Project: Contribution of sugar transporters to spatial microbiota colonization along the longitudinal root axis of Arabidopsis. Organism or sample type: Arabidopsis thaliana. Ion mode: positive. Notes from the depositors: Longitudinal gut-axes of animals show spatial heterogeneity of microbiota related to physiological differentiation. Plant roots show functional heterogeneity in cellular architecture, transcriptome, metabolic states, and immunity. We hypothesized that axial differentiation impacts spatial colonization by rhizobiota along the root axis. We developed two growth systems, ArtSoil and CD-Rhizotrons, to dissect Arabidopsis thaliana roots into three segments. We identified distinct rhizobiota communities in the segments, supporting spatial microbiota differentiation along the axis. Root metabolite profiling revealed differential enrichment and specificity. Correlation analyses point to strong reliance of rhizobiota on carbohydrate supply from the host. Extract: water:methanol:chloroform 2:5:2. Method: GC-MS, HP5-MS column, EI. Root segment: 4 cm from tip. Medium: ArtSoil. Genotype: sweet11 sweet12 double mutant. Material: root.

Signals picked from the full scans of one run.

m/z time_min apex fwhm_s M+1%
401.0 22.88 8.2e3 2 39
265.0 22.88 7.6e3 3 -
279.0 22.88 5.5e3 2 -
205.0 22.88 5.2e3 2 -
339.0 22.88 4.2e3 2 -
145.0 22.88 3.6e3 2 -
266.0 22.88 2.9e3 2 -
475.0 22.88 2.8e3 2 45
489.1 22.88 2.7e3 2 -
353.0 22.88 2.5e3 2 -
461.0 22.88 2.5e3 2 43
219.0 22.88 2.2e3 3 -
413.0 22.88 2.2e3 2 -
400.0 22.88 1.9e3 2 -
415.0 22.88 9.6e3 2 42
505.1 22.88 8.7e3 2 36
399.0 22.88 3.3e3 2 -
403.0 22.88 3.3e3 3 37
280.1 22.88 2.8e3 2 -
340.0 22.88 2.1e3 2 -
577.2 22.89 2.1e3 2 -
156.1 22.94 1.8e3 4 -
297.1 23.06 1.3e4 2 27
156.0 23.06 2.4e3 48 -
297.1 23.20 4.8e3 2 30
145.0 23.32 4.0e3 2 -
121.0 23.32 3.7e3 2 -
159.1 23.32 3.1e3 2 -
107.1 23.32 3.0e3 3 -
143.0 23.32 2.2e3 3 -
261.2 23.32 2.1e3 2 -
130.0 23.32 2.3e3 3 -
123.0 23.32 1.9e3 3 -
213.1 23.32 1.8e3 2 -
173.1 23.32 1.6e3 2 -
129.0 23.33 9.6e3 2 -
343.3 23.33 8.6e3 2 28
382.4 23.33 7.6e3 2 41
95.1 23.33 4.3e3 3 -
105.0 23.33 3.8e3 3 -
472.4 23.33 3.1e3 2 41
93.0 23.33 2.4e3 3 -
203.1 23.33 2.0e3 3 -
120.0 23.33 1.9e3 3 -
160.1 23.33 1.8e3 2 -
156.9 23.33 1.7e3 4 -
146.0 23.33 1.7e3 3 -
367.3 23.33 3.8e3 2 34
161.0 23.33 3.1e3 3 -
109.1 23.33 3.0e3 3 -
257.0 23.34 1.5e3 3 -
295.1 23.38 4.1e3 2 -
222.0 23.38 2.2e3 3 -
296.1 23.38 1.7e3 2 -
221.1 23.39 8.2e3 3 -
369.1 23.39 2.4e3 3 -
88.9 23.47 1.7e3 46 -
156.0 23.51 2.4e3 17 -
139.1 23.51 3.1e3 3 -
143.0 23.51 2.8e3 2 -
120.0 23.51 2.2e3 3 -
239.0 23.51 2.0e3 7 -
199.1 23.51 1.9e3 2 -
95.1 23.52 5.2e3 2 -
161.0 23.52 3.9e3 3 -
107.1 23.52 3.9e3 2 -
351.3 23.52 3.6e3 2 -
71.1 23.52 3.0e3 4 -
215.1 23.52 2.9e3 2 -
137.0 23.52 1.9e3 3 -
169.0 23.52 1.7e3 2 -
155.0 23.52 1.7e3 3 -
175.0 23.52 1.5e3 3 -
129.0 23.52 1.2e4 2 -
255.1 23.52 1.1e4 2 25
394.3 23.52 9.1e3 2 35
81.1 23.52 7.5e3 2 -
159.1 23.52 6.0e3 2 -
145.1 23.52 5.2e3 2 -
105.0 23.52 4.8e3 3 -
213.1 23.52 3.8e3 2 -
93.0 23.52 3.8e3 2 -
121.0 23.52 3.7e3 2 -
67.0 23.52 3.6e3 3 -
173.1 23.52 3.4e3 2 -
271.2 23.52 2.9e3 2 29
130.0 23.52 2.5e3 2 -
354.3 23.52 2.3e3 2 -
146.1 23.52 2.1e3 4 -
227.1 23.52 2.0e3 2 -
185.1 23.52 1.9e3 2 -
160.0 23.52 1.6e3 2 -
484.4 23.52 7.0e3 2 38
91.0 23.52 4.1e3 3 -
109.0 23.52 3.8e3 2 -
379.3 23.52 3.2e3 2 -
157.0 23.52 3.2e3 2 -
211.0 23.52 2.4e3 3 -
158.0 23.52 2.3e3 3 -
344.1 23.52 1.7e3 3 -
